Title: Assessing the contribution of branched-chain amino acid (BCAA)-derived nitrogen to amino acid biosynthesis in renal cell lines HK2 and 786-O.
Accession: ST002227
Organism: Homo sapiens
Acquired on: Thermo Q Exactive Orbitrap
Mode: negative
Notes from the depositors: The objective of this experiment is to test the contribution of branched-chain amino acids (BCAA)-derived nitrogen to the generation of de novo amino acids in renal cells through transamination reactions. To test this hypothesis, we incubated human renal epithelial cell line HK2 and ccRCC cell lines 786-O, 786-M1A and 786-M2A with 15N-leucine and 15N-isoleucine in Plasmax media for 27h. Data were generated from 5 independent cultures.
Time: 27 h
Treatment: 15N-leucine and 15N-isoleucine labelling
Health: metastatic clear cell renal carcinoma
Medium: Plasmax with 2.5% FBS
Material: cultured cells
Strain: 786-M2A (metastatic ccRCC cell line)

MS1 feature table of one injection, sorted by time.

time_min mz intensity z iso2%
12.84 570.787 6.0e4 - -
12.86 76.970 2.0e5 - -
12.86 652.800 1.2e5 - -
12.86 94.993 9.3e4 - -
12.88 176.889 1.0e5 - -
12.88 742.068 1.0e5 1 -
12.88 668.763 5.3e4 - -
12.90 96.973 1.9e5 - -
12.90 98.967 1.4e5 - -
12.90 140.966 8.8e4 - -
12.90 169.065 8.4e4 - -
12.90 176.943 8.2e4 - -
12.90 142.051 8.0e4 - -
12.90 674.780 6.1e4 - -
12.90 124.001 6.0e4 - -
12.92 196.866 1.7e5 - -
12.92 125.900 1.6e5 - -
12.92 220.899 1.0e5 - -
12.92 180.882 6.2e4 - -
12.94 238.910 1.3e5 - -
12.94 414.805 7.0e4 - -
12.94 387.045 6.6e4 - -
12.94 272.923 6.5e4 - -
12.96 121.029 7.2e5 - -
12.96 105.936 5.7e5 - -
12.96 146.045 1.6e5 - -
12.96 576.804 1.0e5 - -
12.96 113.061 9.0e4 - -
12.96 158.009 7.2e4 - -
12.98 402.994 5.0e5 - -
12.98 88.988 4.7e5 - -
12.98 158.944 2.2e5 - -
12.98 289.067 1.8e5 - -
12.98 456.846 1.4e5 - -
12.98 228.921 1.1e5 - -
12.98 358.869 9.4e4 - -
12.98 338.066 8.6e4 - -
13.01 282.962 3.6e5 - -
13.01 129.019 3.3e5 - -
13.01 186.964 1.7e5 - -
13.01 480.981 1.4e5 - -
13.01 403.991 9.3e4 - -
13.01 296.820 8.2e4 - -
13.03 123.902 5.6e5 - -
13.03 85.029 3.0e5 - -
13.03 236.023 1.1e5 - -
13.03 179.019 1.1e5 - -
13.03 478.827 7.3e4 - -
13.05 84.009 7.0e5 - -
13.05 111.009 4.6e5 - -
13.05 284.910 2.6e5 1 -
13.05 96.958 1.5e5 - -
13.05 334.839 7.8e4 - -
13.07 371.538 7.9e5 2 -
13.07 744.084 3.9e5 1 8
13.07 209.030 2.5e5 - -
13.07 86.025 8.6e4 - -
13.07 370.978 5.6e4 - -
13.09 123.902 6.5e5 - -
13.09 125.900 2.1e5 - -
13.09 262.962 6.9e4 - -
13.09 342.929 6.4e4 - -
13.11 282.953 7.9e5 - -
13.11 105.936 6.0e5 - -
13.11 588.075 2.0e5 1 -
13.11 309.101 6.8e4 - -
13.11 199.133 6.8e4 - -
13.13 194.927 6.2e5 - -
13.13 166.975 5.4e5 - -
13.13 254.903 3.8e5 - -
13.13 252.914 1.8e5 - -
13.13 272.914 1.6e5 - -
13.13 196.932 1.4e5 - -
13.13 603.965 1.0e5 1 -
13.13 276.869 9.2e4 - -
13.13 330.892 7.7e4 - -
13.13 332.881 6.0e4 - -
13.15 174.937 5.8e5 - -
13.15 196.885 2.8e5 - -
13.15 118.942 2.7e5 - -
13.15 97.959 1.3e5 - -
13.15 216.919 1.2e5 - -
13.15 625.946 1.0e5 - -
13.15 545.967 8.2e4 - -
13.15 152.917 6.8e4 - -
13.15 236.893 5.6e4 - -
13.17 264.942 6.8e5 - -
13.17 85.029 5.6e5 1 -
13.17 612.142 2.2e5 1 -
13.17 80.965 1.9e5 - -
13.17 348.902 1.4e5 - -
13.17 176.926 9.2e4 - -
13.17 368.014 8.8e4 - -
13.17 314.895 8.3e4 - -
13.17 543.934 8.2e4 - -
13.17 196.941 6.5e4 - -
13.17 196.923 6.3e4 - -
13.17 336.877 6.0e4 - -
13.20 103.999 5.5e5 - -
13.20 367.018 4.4e5 - -
